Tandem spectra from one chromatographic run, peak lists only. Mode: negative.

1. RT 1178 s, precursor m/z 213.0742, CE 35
mass_to_charge = { 63.9612, 64.9690, 65.9684, 66.9649, 91.9798, 92.0493, 93.0333, 93.0527, 94.0366, 136.0427, 137.0464, 141.0005, 142.0042, 146.0966, 147.0999, 148.1122, 149.1155, 156.0114, 157.0152, 213.0780 };
h = { 11, 22, 2, 1, 1, 3, 1, 3, 1, 3, 2, 4, 5, 1, 8, 1, 12, 2, 2, 100 };

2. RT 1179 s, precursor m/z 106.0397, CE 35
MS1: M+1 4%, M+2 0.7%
mass_to_charge = { 64.0181, 65.0133, 79.0289, 106.0399 };
h = { 11, 17, 1, 100 };

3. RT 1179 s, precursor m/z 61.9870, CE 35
mass_to_charge = { 60.9919, 61.9872, 61.9952 };
h = { 1, 100, 45 };

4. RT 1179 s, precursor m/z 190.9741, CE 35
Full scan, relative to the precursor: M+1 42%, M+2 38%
mass_to_charge = { 74.9926, 76.9901, 90.9701, 132.9832, 134.9808, 150.9583, 164.9386, 190.9742 };
h = { 1, 1, 2, 1, 1, 3, 6, 100 };

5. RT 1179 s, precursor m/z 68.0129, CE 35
mass_to_charge = { 50.0024, 65.9973, 68.0129 };
h = { 34, 3, 100 };

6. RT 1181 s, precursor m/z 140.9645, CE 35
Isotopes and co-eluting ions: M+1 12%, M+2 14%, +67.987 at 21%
mass_to_charge = { 63.9612, 74.9925, 75.9933, 99.0551, 114.0087, 122.9049, 140.9645 };
h = { 6, 100, 2, 2, 1, 1, 2 };

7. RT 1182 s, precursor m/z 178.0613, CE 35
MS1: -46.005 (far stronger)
mass_to_charge = { 58.9462, 61.9871, 65.9972, 82.0397, 92.8810, 106.0398, 108.0553, 109.0395, 119.0237, 135.0544, 136.0509, 144.8953, 151.0504, 151.0614, 152.8531, 178.0611 };
h = { 31, 100, 37, 46, 32, 38, 33, 56, 32, 29, 57, 28, 64, 33, 26, 56 };

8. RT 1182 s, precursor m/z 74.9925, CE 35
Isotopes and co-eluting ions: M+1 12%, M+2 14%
mass_to_charge = { 74.9926 };
h = { 100 };

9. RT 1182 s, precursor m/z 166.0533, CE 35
mass_to_charge = { 51.9790, 58.0286, 58.9202, 65.0133, 67.0289, 74.9927, 79.9561, 80.9639, 81.0446, 82.0287, 82.0399, 83.0236, 90.0084, 97.0395, 108.0555, 109.0396, 123.0556, 123.0663, 124.0502, 125.0346, 136.0515, 139.0503, 146.0689, 150.0083, 166.0536 };
h = { 2, 2, 2, 3, 2, 4, 48, 3, 5, 2, 6, 2, 2, 7, 2, 3, 3, 3, 12, 3, 3, 5, 2, 3, 100 };

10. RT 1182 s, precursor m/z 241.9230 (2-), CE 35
mass_to_charge = { 55.6051, 72.4087, 72.4176, 72.4593, 72.4622, 74.5283, 74.9925, 75.6968, 75.9932, 76.9901, 90.2729, 128.1978, 159.0188, 175.9743, 180.9264, 195.9197, 203.4540, 203.7959, 206.9385, 208.7888, 215.9437, 216.1985, 216.4438, 219.9271, 228.9328, 228.9446, 229.4336, 235.4538, 241.9227, 250.9391, 251.4392, 259.4680, 297.7154, 302.0252, 330.9142, 349.4223 };
h = { 8, 9, 12, 8, 9, 8, 82, 9, 15, 10, 10, 9, 8, 16, 8, 8, 11, 9, 8, 8, 43, 60, 20, 12, 100, 21, 44, 9, 93, 24, 11, 8, 8, 23, 10, 10 };

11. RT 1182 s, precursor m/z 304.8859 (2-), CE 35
mass_to_charge = { 60.7124, 137.1024, 150.4630, 206.9516, 238.9482, 248.9646, 252.4404, 252.9271, 252.9610, 256.9282, 264.9275, 264.9431, 265.4305, 265.9171, 265.9298, 266.8470, 269.4203, 269.9016, 270.4032, 270.4172, 278.4192, 278.9178, 278.9402, 279.4185, 282.9082, 291.4083, 291.8809, 291.8950, 291.9079, 304.8864, 322.9330, 330.9147, 357.0052, 456.9655, 498.3967, 553.5066 };
h = { 6, 6, 6, 6, 16, 8, 14, 13, 18, 8, 16, 26, 7, 20, 11, 6, 11, 100, 41, 10, 16, 49, 15, 16, 13, 16, 7, 20, 35, 23, 17, 20, 7, 7, 6, 7 };

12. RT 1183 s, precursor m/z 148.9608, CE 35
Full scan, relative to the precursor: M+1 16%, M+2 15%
mass_to_charge = { 65.0132, 72.8756, 74.9925, 75.9933, 90.9700, 106.0398, 121.0505, 122.0347, 148.9608 };
h = { 1, 1, 60, 2, 1, 3, 1, 1, 100 };

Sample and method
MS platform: Q Exactive
Preparation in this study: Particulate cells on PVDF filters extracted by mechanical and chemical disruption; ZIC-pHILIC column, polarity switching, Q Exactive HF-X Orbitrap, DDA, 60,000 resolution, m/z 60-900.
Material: marine particulate matter on filter
Method: HILIC negative mode DDA
Treatment: unamended control (no labelled homarine)
Latitude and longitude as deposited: 48.15 N, 123.01 W
Time: 0 hours
Setting: Puget Sound seawater, 8 m depth, summer
Title: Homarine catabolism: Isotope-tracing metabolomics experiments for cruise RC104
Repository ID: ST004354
